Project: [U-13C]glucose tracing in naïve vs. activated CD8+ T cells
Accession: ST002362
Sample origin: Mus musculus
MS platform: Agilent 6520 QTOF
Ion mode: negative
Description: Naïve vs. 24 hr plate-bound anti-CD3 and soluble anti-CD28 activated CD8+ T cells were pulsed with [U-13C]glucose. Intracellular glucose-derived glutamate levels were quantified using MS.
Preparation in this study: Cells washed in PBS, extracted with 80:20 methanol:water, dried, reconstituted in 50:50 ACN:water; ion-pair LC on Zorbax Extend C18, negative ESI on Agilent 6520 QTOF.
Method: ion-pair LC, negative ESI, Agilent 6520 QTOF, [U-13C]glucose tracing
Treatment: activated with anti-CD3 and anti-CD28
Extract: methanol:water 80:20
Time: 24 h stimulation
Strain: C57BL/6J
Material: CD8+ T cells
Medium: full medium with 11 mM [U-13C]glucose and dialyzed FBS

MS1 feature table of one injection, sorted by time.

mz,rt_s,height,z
255.014,169,1.2e3,-
287.004,169,1.6e3,-
278.996,169,1.5e3,-
345.000,169,1.5e3,-
427.014,169,1.2e3,-
339.008,169,1.7e3,-
397.007,169,1.2e3,-
238.998,169,1.2e3,-
395.005,169,1.5e3,-
251.004,169,1.2e3,-
335.007,170,1.5e3,-
289.008,170,1.5e3,-
303.001,170,1.3e3,-
383.012,170,1.3e3,-
411.006,170,1.4e3,-
263.003,170,1.2e3,-
351.005,170,1.7e3,-
333.007,170,1.4e3,-
481.014,170,1.2e3,-
313.009,170,1.2e3,-
377.005,171,1.3e3,-
271.010,171,1.2e3,-
385.006,171,1.3e3,-
413.010,171,1.3e3,-
369.010,171,1.2e3,-
431.005,171,1.2e3,-
319.004,171,1.6e3,-
246.999,171,1.6e3,-
469.018,171,1.4e3,-
453.016,171,1.3e3,-
241.006,171,2.1e3,-
218.994,171,1.5e3,-
395.010,171,1.4e3,-
407.008,172,1.4e3,-
267.005,172,1.3e3,-
385.010,172,1.4e3,-
487.016,172,1.4e3,-
230.998,173,1.3e3,-
283.005,173,1.6e3,-
397.014,173,1.3e3,-
162.990,173,1.7e3,-
387.014,173,1.5e3,-
455.013,173,1.8e3,-
294.999,173,1.4e3,-
303.004,173,1.3e3,-
409.004,173,1.3e3,-
433.015,174,1.5e3,-
435.018,174,1.4e3,-
325.003,174,1.6e3,-
247.001,174,1.5e3,-
168.994,174,1.4e3,-
285.008,174,1.3e3,-
313.006,174,1.3e3,-
381.009,174,1.3e3,-
321.009,174,1.2e3,-
419.020,174,1.5e3,-
489.017,174,1.3e3,-
345.007,174,1.3e3,-
236.995,174,1.2e3,-
218.993,174,1.7e3,-
377.009,174,1.3e3,-
371.009,174,1.3e3,-
425.007,174,1.2e3,-
489.012,174,1.2e3,-
149.028,175,3.2e3,-
264.997,175,2.0e3,-
118.992,175,1.7e3,-
225.000,175,1.4e3,-
425.013,175,1.3e3,-
321.012,175,1.3e3,-
383.014,175,1.4e3,-
381.005,175,1.3e3,-
365.012,175,1.2e3,-
248.976,175,4.4e3,-
305.010,175,1.7e3,-
273.014,175,1.7e3,-
451.019,175,1.2e3,-
427.011,175,1.2e3,-
517.017,175,1.2e3,-
339.005,176,1.7e3,-
250.999,176,1.4e3,-
469.019,176,1.3e3,-
331.002,176,1.5e3,-
345.001,176,1.4e3,-
383.017,176,1.4e3,-
411.007,176,1.3e3,-
268.998,176,1.8e3,-
319.002,176,1.7e3,-
129.022,176,1.2e3,-
287.004,176,1.4e3,-
325.007,177,1.7e3,-
451.014,177,1.3e3,-
421.017,177,1.3e3,-
251.005,177,1.2e3,-
409.010,177,1.2e3,-
330.083,177,2.0e3,-
301.006,177,1.7e3,-
419.019,177,1.4e3,-
397.006,177,1.3e3,-
252.997,177,1.2e3,-
409.003,177,1.2e3,-
443.010,177,1.2e3,-
351.006,177,1.7e3,-
278.995,177,1.5e3,-
230.997,177,1.2e3,-
413.015,178,1.2e3,-
303.006,178,1.3e3,-
305.007,178,1.5e3,-
274.997,178,1.3e3,-
415.015,178,1.2e3,-
318.999,179,1.6e3,-
457.015,179,1.4e3,-
367.011,179,1.3e3,-
264.996,179,1.7e3,-
407.010,179,1.5e3,-
333.010,180,1.5e3,-
223.010,180,1.2e3,-
401.015,180,1.2e3,-
251.003,180,1.4e3,-
182.991,180,3.3e3,-
280.998,180,1.7e3,-
451.022,180,1.4e3,-
317.005,180,1.3e3,-
212.998,180,1.2e3,-
381.005,180,1.5e3,-
345.006,180,1.4e3,-
305.012,180,1.4e3,-
263.000,180,1.3e3,-
467.015,181,1.2e3,-
419.020,181,1.3e3,-
256.998,181,1.6e3,-
421.014,181,1.4e3,-
311.003,182,1.3e3,-
431.009,182,1.3e3,-
361.000,182,2.0e3,-
307.008,182,1.2e3,-
268.999,182,1.9e3,-
371.008,182,1.4e3,-
180.991,182,1.6e3,-
294.998,182,1.5e3,-
395.008,182,1.4e3,-
381.011,182,1.2e3,-
439.014,183,1.5e3,-
239.000,183,1.4e3,-
471.016,183,1.4e3,-
162.993,183,1.7e3,-
264.999,183,1.6e3,-
263.002,183,1.2e3,-
103.003,183,2.0e3,-
218.992,183,1.6e3,-
335.003,183,1.5e3,-
401.012,183,1.3e3,-
367.008,183,1.3e3,-
329.005,183,1.3e3,-
433.012,183,1.2e3,-
415.010,183,1.2e3,-
228.997,183,1.2e3,-
274.999,184,1.3e3,-
357.005,184,1.8e3,-
409.003,184,1.4e3,-
347.004,184,1.3e3,-
303.002,184,1.3e3,-
381.005,184,1.3e3,-
305.010,184,1.2e3,-
337.011,184,1.7e3,-
321.008,184,1.6e3,-
345.001,185,1.3e3,-
353.048,185,3.0e3,-
343.006,185,2.2e3,-
329.000,185,1.2e3,-
437.013,185,1.5e3,-
162.990,185,1.5e3,-
283.007,185,1.4e3,-
236.996,185,1.2e3,-
323.012,186,1.6e3,-
327.001,186,1.6e3,-
317.003,186,1.3e3,-
435.014,186,1.5e3,-
313.009,186,1.3e3,-
128.136,186,1.2e3,-
417.015,186,1.5e3,-
473.011,186,1.4e3,-
333.008,186,1.3e3,-
401.018,186,1.3e3,-
327.005,186,1.3e3,-
403.014,186,1.2e3,-
218.997,187,1.2e3,-
413.011,187,1.3e3,-
339.008,187,1.7e3,-
295.000,187,1.5e3,-
341.007,187,2.3e3,-
264.998,187,1.7e3,-
251.004,187,1.2e3,-
333.009,188,1.4e3,-
247.000,188,1.3e3,-
419.016,188,1.6e3,-
301.007,188,1.4e3,-
401.015,188,1.5e3,-
345.004,188,1.2e3,-
347.003,188,1.2e3,-
